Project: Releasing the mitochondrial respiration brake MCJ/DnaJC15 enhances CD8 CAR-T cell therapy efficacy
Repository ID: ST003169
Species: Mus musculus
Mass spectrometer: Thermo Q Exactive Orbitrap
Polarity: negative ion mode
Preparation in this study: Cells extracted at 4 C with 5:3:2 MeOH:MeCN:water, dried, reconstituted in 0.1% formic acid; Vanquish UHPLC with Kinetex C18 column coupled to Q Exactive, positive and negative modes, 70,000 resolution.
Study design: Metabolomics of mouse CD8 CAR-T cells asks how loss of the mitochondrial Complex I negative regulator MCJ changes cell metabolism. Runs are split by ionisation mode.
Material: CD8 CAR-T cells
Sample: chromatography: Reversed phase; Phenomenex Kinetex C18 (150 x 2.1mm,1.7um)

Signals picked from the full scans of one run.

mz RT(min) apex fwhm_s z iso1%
369.301 3.65 9.6e4 4 - -
343.267 3.65 7.1e4 9 - -
183.103 3.65 7.0e4 6 - -
74.940 3.65 5.2e4 2 - -
151.040 3.65 5.2e4 16 - -
403.138 3.66 8.9e4 9 - -
537.394 3.66 6.8e4 15 - -
199.090 3.66 6.0e4 5 - -
126.965 3.66 6.1e5 60 - -
147.019 3.66 5.3e4 2 - -
824.647 3.66 5.1e4 5 - -
97.981 3.67 1.1e5 8 - -
425.185 3.67 4.1e5 8 - -
389.292 3.67 2.5e5 5 - -
178.067 3.67 2.2e5 12 - -
561.438 3.68 9.2e4 7 - -
72.943 3.68 2.0e5 13 - -
281.249 3.68 1.3e5 12 - -
97.328 3.68 1.1e5 3 - -
223.118 3.68 8.4e4 5 - -
227.015 3.68 7.0e4 5 - -
297.120 3.68 6.8e4 8 - -
137.036 3.68 6.1e4 5 - -
307.200 3.68 5.4e4 3 - -
122.072 3.68 5.4e4 8 - -
87.009 3.69 5.2e5 9 - -
389.293 3.69 2.9e5 5 - -
535.413 3.69 2.8e5 6 - -
207.106 3.69 2.1e5 5 - -
594.376 3.69 1.7e5 8 - -
194.906 3.69 1.2e5 2 - -
392.318 3.69 1.1e5 6 - -
114.020 3.69 1.1e5 9 - -
461.349 3.69 8.9e4 5 - -
369.269 3.69 8.4e4 3 - -
311.117 3.69 7.4e4 4 - -
379.244 3.69 7.2e4 6 - -
213.186 3.69 5.9e4 2 - -
405.304 3.69 5.9e4 7 - -
215.051 3.69 5.4e4 19 - -
72.993 3.69 2.4e5 10 - -
313.079 3.69 6.0e4 8 - -
256.236 3.69 2.7e5 8 - -
389.326 3.69 2.6e5 9 - -
516.391 3.69 1.9e5 7 - -
306.197 3.69 1.7e5 4 - -
111.009 3.69 1.3e5 7 - -
227.202 3.69 1.3e5 9 - -
821.647 3.69 1.2e5 15 - -
160.937 3.69 1.0e5 4 - -
427.182 3.69 5.9e4 4 - -
215.129 3.69 5.6e4 5 - -
772.515 3.69 5.5e4 3 - -
185.046 3.70 5.8e4 3 - -
593.373 3.70 4.9e5 7 - -
701.594 3.70 1.9e5 8 1 44
403.289 3.70 1.8e5 5 - -
586.532 3.70 1.2e5 7 - -
97.328 3.70 1.2e5 4 - -
222.121 3.70 1.1e5 9 - -
654.461 3.70 9.6e4 9 - -
116.934 3.71 8.7e4 5 - -
199.170 3.71 8.1e4 4 - -
517.394 3.71 6.3e4 5 - -
72.017 3.71 5.7e4 4 - -
185.075 3.71 1.9e5 3 - -
372.294 3.71 1.5e5 7 - -
371.138 3.71 1.3e5 9 - -
330.292 3.71 9.9e4 4 - -
227.041 3.71 8.5e4 6 - -
297.244 3.71 7.1e4 8 - -
288.073 3.71 6.4e4 6 - -
426.188 3.72 8.3e4 6 - -
135.042 3.72 6.9e4 2 - -
348.203 3.72 6.7e4 3 - -
78.919 3.72 4.0e5 41 - -
449.294 3.72 3.7e5 8 1 24
773.534 3.72 2.3e5 8 - -
389.296 3.72 2.0e5 4 - -
617.482 3.72 1.9e5 6 - -
171.048 3.72 1.4e5 12 - -
113.024 3.72 1.1e5 3 - -
241.217 3.72 9.6e4 5 - -
445.372 3.72 9.5e4 4 - -
100.004 3.72 6.9e4 9 - -
170.082 3.72 5.6e4 2 - -
207.106 3.73 3.5e5 4 - -
157.051 3.73 1.5e5 7 - -
143.071 3.73 1.4e5 9 - -
608.526 3.73 1.3e5 4 - -
161.100 3.73 1.3e5 4 - -
747.519 3.73 1.2e5 5 - -
237.098 3.73 1.2e5 8 - -
366.218 3.73 1.2e5 2 - -
164.035 3.73 1.2e5 3 - -
93.001 3.73 1.1e5 9 - -
389.331 3.73 1.1e5 5 - -
143.035 3.73 9.8e4 4 - -
785.670 3.73 9.4e4 7 1 74
794.548 3.73 9.2e4 4 - -
352.202 3.73 9.2e4 4 - -
536.406 3.73 8.6e4 9 - -
547.422 3.73 8.4e4 7 - -
468.290 3.73 6.6e4 7 - -
113.061 3.73 6.5e4 10 - -
287.150 3.73 5.7e4 5 - -
431.320 3.73 5.4e4 4 - -
240.081 3.73 5.2e4 3 - -
87.009 3.73 5.4e5 2 - -
329.288 3.73 3.8e5 5 - -
403.325 3.73 3.5e5 3 - -
187.061 3.73 2.1e5 5 - -
192.083 3.73 1.4e5 14 - -
792.532 3.73 1.1e5 5 - -
91.004 3.73 8.8e4 2 - -
716.524 3.73 8.0e4 4 - -
169.051 3.73 7.2e4 9 - -
163.040 3.73 6.6e4 10 - -
348.085 3.73 6.6e4 4 - -
93.824 3.73 6.4e4 2 - -
579.358 3.73 3.6e5 2 1 45
285.083 3.73 3.5e5 3 - -
411.170 3.73 2.9e5 2 - -
173.046 3.73 2.7e5 7 - -
748.529 3.73 2.1e5 3 1 54
453.271 3.73 1.9e5 2 - -
97.066 3.73 1.7e5 2 - -
724.530 3.73 1.5e5 3 - -
880.511 3.73 1.5e5 4 - -
687.578 3.73 1.5e5 2 - -
273.098 3.73 1.2e5 5 - -
227.093 3.73 1.2e5 2 - -
169.087 3.73 1.2e5 6 - -
213.077 3.73 1.1e5 3 - -
389.273 3.73 1.1e5 4 - -
189.077 3.73 1.1e5 3 - -
240.077 3.73 1.0e5 5 - -
158.082 3.73 1.0e5 4 - -
229.108 3.73 9.6e4 7 - -
838.523 3.73 8.4e4 4 - -
212.999 3.73 8.3e4 4 - -
357.123 3.73 8.0e4 4 - -
243.087 3.73 7.8e4 5 - -
612.331 3.73 7.5e4 5 - -
79.030 3.73 7.4e4 4 - -
854.519 3.73 7.3e4 4 - -
155.071 3.73 7.0e4 6 - -
618.485 3.73 6.6e4 9 - -
600.331 3.73 6.5e4 2 - -
253.217 3.73 6.4e4 9 - -
159.030 3.73 6.0e4 7 - -
229.072 3.73 5.9e4 5 - -
754.503 3.73 5.7e4 3 - -
885.550 3.74 6.0e5 3 - -
221.082 3.74 3.7e5 4 - -
101.024 3.74 3.6e5 4 - -
804.577 3.74 3.3e5 3 - -
726.545 3.74 2.7e5 2 1 37
750.545 3.74 2.3e5 3 1 65
175.061 3.74 2.0e5 2 - -
698.513 3.74 1.9e5 2 1 49
753.383 3.74 1.7e5 1 - -
102.020 3.74 1.3e5 2 - -
200.986 3.74 1.3e5 4 - -
134.047 3.74 1.3e5 5 - -
830.519 3.74 1.1e5 4 1 48
241.108 3.74 1.1e5 4 - -
812.509 3.74 1.1e5 3 1 62
257.103 3.74 1.1e5 7 - -
233.103 3.74 8.8e4 3 - -
814.524 3.74 8.4e4 3 - -
144.067 3.74 8.2e4 2 - -
237.092 3.74 8.0e4 1 - -
132.030 3.74 7.8e4 1 - -
451.291 3.74 7.1e4 6 - -
317.161 3.74 7.0e4 4 - -
864.519 3.74 6.6e4 4 - -
261.134 3.74 6.1e4 6 - -
630.339 3.74 5.2e4 2 - -
722.513 3.74 4.3e5 3 1 40
159.066 3.74 4.1e5 3 - -
697.357 3.74 4.0e5 2 1 32
760.514 3.74 2.8e5 2 1 53
215.092 3.74 2.7e5 3 - -
806.498 3.74 2.3e5 2 1 53
201.077 3.74 2.3e5 3 - -
770.498 3.74 2.1e5 3 1 47
794.498 3.74 1.9e5 3 1 55
259.119 3.74 1.6e5 4 - -
131.035 3.74 1.6e5 3 - -
185.082 3.74 1.6e5 5 - -
245.103 3.74 1.5e5 3 - -
171.066 3.74 1.5e5 4 - -
184.098 3.74 1.5e5 2 - -
124.007 3.74 1.4e5 2 - -
201.113 3.74 1.4e5 3 - -
546.320 3.74 1.4e5 2 - -
217.072 3.74 1.3e5 2 - -
588.331 3.74 1.1e5 2 - -
131.071 3.74 1.1e5 3 - -
